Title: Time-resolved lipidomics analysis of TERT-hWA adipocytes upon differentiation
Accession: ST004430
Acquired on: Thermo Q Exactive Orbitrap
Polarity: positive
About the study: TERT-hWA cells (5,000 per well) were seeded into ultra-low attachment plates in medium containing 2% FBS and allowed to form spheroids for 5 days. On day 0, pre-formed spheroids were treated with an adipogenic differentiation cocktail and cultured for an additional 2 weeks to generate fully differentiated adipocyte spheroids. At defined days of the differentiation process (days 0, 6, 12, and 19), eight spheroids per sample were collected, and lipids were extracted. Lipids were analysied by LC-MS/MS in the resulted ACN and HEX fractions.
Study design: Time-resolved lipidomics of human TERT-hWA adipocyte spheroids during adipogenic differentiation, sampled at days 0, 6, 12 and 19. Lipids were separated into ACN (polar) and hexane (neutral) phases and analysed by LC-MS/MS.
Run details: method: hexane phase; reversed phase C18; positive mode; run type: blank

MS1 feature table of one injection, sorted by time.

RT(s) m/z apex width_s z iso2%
1569 300.2536 3.8e4 42 - -
1571 286.2743 4.0e4 24 - -
1574 381.3411 5.8e4 527 - -
1574 270.1123 5.1e4 130 - -
1574 330.1700 4.6e4 37 - -
1577 773.2753 6.1e4 293 - -
1579 612.8793 6.8e4 248 - -
1579 287.1472 3.9e4 21 - -
1582 504.8482 5.8e4 267 - -
1582 336.2020 5.0e4 50 - -
1582 281.2107 4.3e4 37 - -
1582 464.2927 4.0e4 11 - -
1585 470.8125 8.0e4 786 - -
1585 298.2459 5.7e4 347 - -
1585 356.3888 4.3e4 32 - -
1585 300.2169 4.1e4 26 - -
1587 670.8379 5.5e4 90 - -
1587 371.1014 3.9e4 24 - -
1587 568.3247 3.5e4 16 - -
1590 280.1755 5.3e4 34 - -
1590 257.2112 4.2e4 21 - -
1590 521.3827 3.8e4 32 - -
1593 631.8096 4.8e4 13 - -
1593 538.1451 4.7e4 45 - -
1593 256.0795 4.0e4 21 - -
1603 314.2692 1.3e5 1067 - -
1603 470.3331 4.5e4 29 - -
1606 297.2791 5.1e4 371 - -
1609 400.2335 7.8e4 856 - -
1609 527.8667 6.6e4 82 - -
1609 316.2120 5.5e4 217 - -
1609 429.3193 3.6e4 13 - -
1611 441.7884 9.6e4 589 - -
1611 701.2554 6.0e4 175 - -
1611 326.3420 5.2e4 151 - -
1611 761.2214 4.9e4 119 - -
1611 529.4622 4.8e4 26 - -
1611 539.5425 4.5e4 63 - -
1611 464.2926 4.2e4 18 - -
1614 295.2120 6.8e4 1118 - -
1614 553.1982 4.4e4 50 - -
1616 363.2525 1.4e5 549 - -
1616 263.9355 8.8e4 71 - -
1616 462.1470 8.4e4 172 - -
1616 456.8472 7.4e4 416 - -
1616 315.1497 6.2e4 315 - -
1616 257.1749 5.6e4 53 - -
1616 479.3097 3.9e4 24 - -
1619 256.8508 1.3e5 428 - -
1619 463.1314 5.9e4 421 - -
1619 555.1773 4.4e4 32 - -
1619 736.5435 4.2e4 64 - -
1622 328.0817 1.9e5 799 - -
1622 294.1551 1.4e5 886 - -
1622 313.2739 1.3e5 740 - -
1622 283.1755 5.9e4 424 - -
1622 539.1643 5.4e4 48 - -
1622 368.2646 5.3e4 180 - -
1622 400.8846 5.0e4 45 - -
1622 399.3474 4.9e4 164 - -
1622 291.1939 4.7e4 66 - -
1622 774.2749 4.4e4 13 - -
1622 341.0940 4.3e4 40 - -
1622 295.2632 4.3e4 26 - -
1624 365.9192 1.3e5 196 - -
1624 281.1652 1.1e5 649 - -
1624 312.3265 9.8e4 1245 - -
1624 531.4780 8.9e4 389 - -
1624 287.9617 8.1e4 426 - -
1624 453.3984 8.0e4 883 - -
1624 476.4188 7.5e4 426 - -
1624 563.3704 7.0e4 786 - -
1624 283.1155 5.7e4 303 - -
1624 551.5146 5.3e4 135 - -
1624 349.2370 5.0e4 291 - -
1624 356.3890 4.4e4 84 - -
1627 363.1720 1.3e5 872 - -
1627 256.2637 1.3e5 939 - -
1627 263.6846 1.1e5 90 - -
1627 261.2427 1.0e5 818 - -
1627 385.7756 7.3e4 756 - -
1627 303.2896 6.7e4 810 - -
1627 377.2689 6.5e4 193 - -
1627 336.9025 6.3e4 29 - -
1627 672.5256 4.9e4 29 - -
1627 343.1731 4.3e4 19 - -
1630 289.2739 2.0e5 821 - -
1630 332.0058 7.2e4 778 - -
1630 286.2380 7.0e4 1191 - -
1630 460.3063 6.8e4 724 - -
1630 832.2411 5.0e4 133 - -
1632 614.4844 1.7e5 1196 - -
1632 372.3196 1.5e5 823 - -
1632 265.2165 1.4e5 818 - -
1632 320.8715 1.2e5 233 - -
1632 279.1797 1.2e5 1183 - -
1632 422.3267 1.1e5 786 - -
1632 562.5205 9.3e4 573 - -
1632 263.0818 8.6e4 448 - -
1632 359.8592 8.0e4 708 - -
1632 285.2426 7.8e4 823 - -
1632 371.1627 7.5e4 514 - -
1632 256.8209 6.7e4 132 - -
1632 419.3521 6.1e4 196 - -
1632 380.8273 6.1e4 116 - -
1632 390.8560 5.5e4 214 - -
1632 338.3418 5.4e4 182 - -
1632 286.2015 5.1e4 259 - -
1632 458.8440 4.8e4 40 - -
1632 387.1358 4.4e4 26 - -
1635 318.1912 8.9e4 845 - -
1635 357.1469 8.6e4 426 - -
1635 479.3934 8.0e4 549 - -
1635 557.4459 6.2e4 861 - -
1635 500.2437 5.8e4 153 - -
1635 290.1601 5.6e4 288 - -
1635 334.7299 5.4e4 32 - -
1635 341.3054 4.8e4 61 - -
1635 601.4717 4.6e4 32 - -
1635 290.9525 4.5e4 34 - -
1635 560.5214 4.0e4 24 - -
1635 300.2169 3.9e4 24 - -
1638 251.0004 1.7e5 727 - -
1638 300.2021 1.4e5 984 - -
1638 332.2064 1.0e5 678 - -
1638 336.5680 9.7e4 140 - -
1638 330.1700 5.8e4 196 - -
1638 371.8849 4.0e4 26 - -
1640 252.1889 1.2e5 1065 - -
1640 333.3000 8.8e4 995 - -
1640 548.8766 8.3e4 214 - -
1640 378.2127 6.5e4 402 - -
1640 583.3783 5.7e4 90 - -
1640 308.2072 5.4e4 225 - -
1640 362.2162 5.3e4 24 - -
1643 260.1859 1.6e5 815 - -
1643 434.7807 6.6e4 388 - -
1643 304.1757 5.4e4 156 - -
1643 312.2385 4.3e4 32 - -
1646 403.2331 1.2e5 942 - -
1646 366.2529 8.0e4 233 - -
1646 405.8493 6.9e4 172 - -
1646 406.7859 6.7e4 296 - -
1646 311.2946 5.2e4 161 - -
1646 389.2543 4.8e4 32 - -
1648 289.9317 1.5e5 291 - -
1648 315.2533 1.3e5 753 - -
1648 281.8428 7.9e4 196 - -
1648 278.1316 6.4e4 514 - -
1648 332.3314 4.9e4 90 - -
1648 407.8463 4.9e4 24 - -
1648 391.2582 4.7e4 254 - -
1651 411.1726 1.3e5 716 - -
1651 296.2072 8.9e4 1269 - -
1651 262.1652 7.3e4 522 - -
1651 258.1704 5.5e4 384 - -
1651 832.2418 4.4e4 16 - -
1653 562.3664 1.9e5 883 - -
1653 445.6366 1.8e5 129 3 -
1653 414.3134 1.7e5 702 - -
1653 493.4089 1.6e5 699 - -
1653 319.2246 1.5e5 797 - -
1653 356.2794 1.2e5 805 - -
1653 527.4354 1.1e5 823 - -
1653 267.1206 1.0e5 683 - -
1653 504.3480 8.6e4 291 2 -
1653 470.2463 8.0e4 842 - -
1653 326.2688 7.2e4 689 - -
1653 480.1584 6.1e4 595 - -
1653 271.1898 5.4e4 76 - -
1653 374.3268 4.9e4 40 - -
1653 400.8848 4.5e4 13 - -
1656 302.1964 1.6e5 1067 - -
1656 291.2532 1.5e5 1161 - -
1656 448.3509 9.8e4 432 - -
1656 548.3758 9.0e4 185 - -
1656 326.2542 7.7e4 942 - -
1656 364.2335 5.0e4 50 - -
1656 272.2224 5.0e4 138 - -
1656 483.8655 4.6e4 53 - -
1656 308.8618 4.5e4 42 - -
1659 309.2274 1.5e5 1172 - -
1659 276.2173 5.7e4 466 - -
1659 538.8005 4.3e4 16 - -
1659 279.1945 3.8e4 21 - -
1661 492.4418 1.6e5 357 - -
1661 433.3317 1.3e5 525 - -
1661 277.1417 8.6e4 568 - -
1661 516.4268 7.3e4 424 - -
1661 277.1781 5.6e4 337 - -
1661 432.2811 4.7e4 55 - -
1664 335.2214 1.1e5 708 - -
1664 334.7298 5.5e4 21 - -
1664 295.2632 4.5e4 11 - -
1667 264.2536 1.8e5 1014 - -
1667 393.2895 1.6e5 212 - -
1667 260.1940 9.0e4 788 - -
1667 386.9189 7.3e4 262 - -
1667 520.4373 5.7e4 339 - -
1667 488.3955 5.6e4 164 - -
